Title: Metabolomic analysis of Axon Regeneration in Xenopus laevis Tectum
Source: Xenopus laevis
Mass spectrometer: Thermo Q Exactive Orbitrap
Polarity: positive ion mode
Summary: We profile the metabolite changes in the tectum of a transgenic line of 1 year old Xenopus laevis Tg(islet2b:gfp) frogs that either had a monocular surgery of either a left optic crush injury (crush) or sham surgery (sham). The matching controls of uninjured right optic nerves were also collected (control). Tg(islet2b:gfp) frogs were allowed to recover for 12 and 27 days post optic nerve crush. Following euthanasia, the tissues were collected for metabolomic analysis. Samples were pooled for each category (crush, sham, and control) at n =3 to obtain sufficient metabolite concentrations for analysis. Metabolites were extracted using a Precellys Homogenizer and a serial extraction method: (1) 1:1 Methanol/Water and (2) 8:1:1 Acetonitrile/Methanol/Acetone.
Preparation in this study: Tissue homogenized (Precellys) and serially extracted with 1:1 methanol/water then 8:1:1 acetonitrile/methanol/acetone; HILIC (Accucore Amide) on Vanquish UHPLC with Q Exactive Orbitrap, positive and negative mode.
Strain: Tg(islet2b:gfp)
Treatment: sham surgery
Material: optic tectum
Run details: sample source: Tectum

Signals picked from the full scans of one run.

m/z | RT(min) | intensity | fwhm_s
150.0909 | 4.51 | 7.2e4 | 42
83.0565 | 4.53 | 2.2e5 | 6
337.1450 | 4.55 | 7.8e5 | 18
296.2089 | 4.55 | 4.8e5 | 18
808.5805 | 4.55 | 2.1e5 | 6
322.2397 | 4.55 | 1.8e5 | 16
298.2058 | 4.55 | 1.8e5 | 16
247.2088 | 4.55 | 1.7e5 | 30
790.6039 | 4.55 | 1.3e5 | 12
818.6352 | 4.55 | 1.1e5 | 8
528.2702 | 4.55 | 8.9e4 | 18
135.1139 | 4.55 | 8.2e4 | 27
552.3752 | 4.55 | 7.0e4 | 6
89.0978 | 4.57 | 7.6e4 | 29
86.0604 | 4.58 | 7.4e4 | 31
126.0660 | 4.58 | 6.7e4 | 20
155.0867 | 4.60 | 6.7e5 | 19
135.0146 | 4.60 | 1.4e5 | 18
446.2579 | 4.60 | 1.3e5 | 9
246.1691 | 4.60 | 1.3e5 | 18
200.1652 | 4.60 | 1.1e5 | 15
123.0915 | 4.60 | 9.6e4 | 29
165.0250 | 4.60 | 9.3e4 | 22
172.1690 | 4.60 | 8.3e4 | 26
212.1517 | 4.60 | 8.2e4 | 16
297.2122 | 4.60 | 7.8e4 | 14
212.1396 | 4.60 | 6.9e4 | 13
664.4606 | 4.60 | 6.9e4 | 22
101.0711 | 4.62 | 4.5e5 | 188
83.0567 | 4.62 | 2.1e5 | 13
153.1017 | 4.62 | 1.4e5 | 24
83.0809 | 4.62 | 9.4e4 | 18
115.0865 | 4.64 | 1.8e5 | 29
150.0769 | 4.64 | 7.3e4 | 13
206.0768 | 4.64 | 7.2e4 | 18
171.1122 | 4.65 | 7.8e4 | 24
100.0871 | 4.67 | 8.9e5 | 18
129.1020 | 4.67 | 8.1e5 | 41
254.1588 | 4.67 | 5.7e5 | 24
132.0805 | 4.67 | 2.5e5 | 26
278.0661 | 4.67 | 2.1e5 | 6
808.5821 | 4.67 | 1.7e5 | 6
160.1327 | 4.67 | 1.6e5 | 25
441.3307 | 4.67 | 1.3e5 | 20
178.1221 | 4.67 | 1.2e5 | 37
477.3075 | 4.67 | 1.0e5 | 16
165.0504 | 4.67 | 9.9e4 | 22
109.0760 | 4.67 | 9.8e4 | 25
169.1330 | 4.67 | 9.1e4 | 24
221.1690 | 4.67 | 7.8e4 | 7
152.1065 | 4.67 | 7.7e4 | 45
196.0033 | 4.69 | 7.7e5 | 18
521.3333 | 4.69 | 5.9e5 | 10
117.1134 | 4.69 | 5.2e5 | 18
485.3566 | 4.69 | 3.8e5 | 14
139.0862 | 4.69 | 3.7e5 | 15
131.0812 | 4.69 | 2.9e5 | 22
168.1126 | 4.69 | 2.6e5 | 34
168.1256 | 4.69 | 1.9e5 | 15
225.0712 | 4.69 | 1.6e5 | 19
130.0972 | 4.69 | 1.5e5 | 34
212.9853 | 4.69 | 1.5e5 | 18
236.1292 | 4.69 | 1.5e5 | 12
89.0793 | 4.69 | 1.4e5 | 29
85.0764 | 4.69 | 1.3e5 | 26
402.2319 | 4.69 | 1.3e5 | 10
254.1396 | 4.69 | 1.2e5 | 18
358.2057 | 4.69 | 1.2e5 | 10
130.1223 | 4.69 | 1.2e5 | 21
99.0918 | 4.69 | 1.2e5 | 30
224.1750 | 4.69 | 8.6e4 | 23
585.3723 | 4.69 | 8.5e4 | 14
174.1483 | 4.69 | 7.2e4 | 29
79.9901 | 4.71 | 4.3e5 | 7
157.0967 | 4.71 | 2.6e5 | 17
296.2421 | 4.71 | 1.2e5 | 38
384.7706 | 4.71 | 1.1e5 | 12
211.1300 | 4.71 | 7.9e4 | 22
276.2159 | 4.71 | 7.5e4 | 15
125.0707 | 4.71 | 7.5e4 | 40
222.0542 | 4.72 | 4.3e5 | 19
160.0963 | 4.72 | 1.6e5 | 35
81.0466 | 4.72 | 7.4e4 | 34
178.1068 | 4.74 | 2.1e5 | 24
227.0331 | 4.74 | 9.3e4 | 21
206.1018 | 4.76 | 1.5e5 | 21
134.0808 | 4.78 | 3.6e5 | 21
208.1536 | 4.78 | 8.3e4 | 57
181.0278 | 4.79 | 5.7e5 | 23
302.1951 | 4.79 | 4.0e5 | 13
134.1172 | 4.79 | 3.1e5 | 17
167.0891 | 4.79 | 2.8e5 | 15
237.0296 | 4.79 | 2.3e5 | 18
200.0224 | 4.79 | 2.3e5 | 22
124.0755 | 4.79 | 2.2e5 | 13
322.2205 | 4.79 | 2.2e5 | 12
120.0806 | 4.79 | 2.1e5 | 27
207.1121 | 4.79 | 1.8e5 | 18
196.1438 | 4.79 | 1.3e5 | 15
284.0979 | 4.79 | 1.2e5 | 12
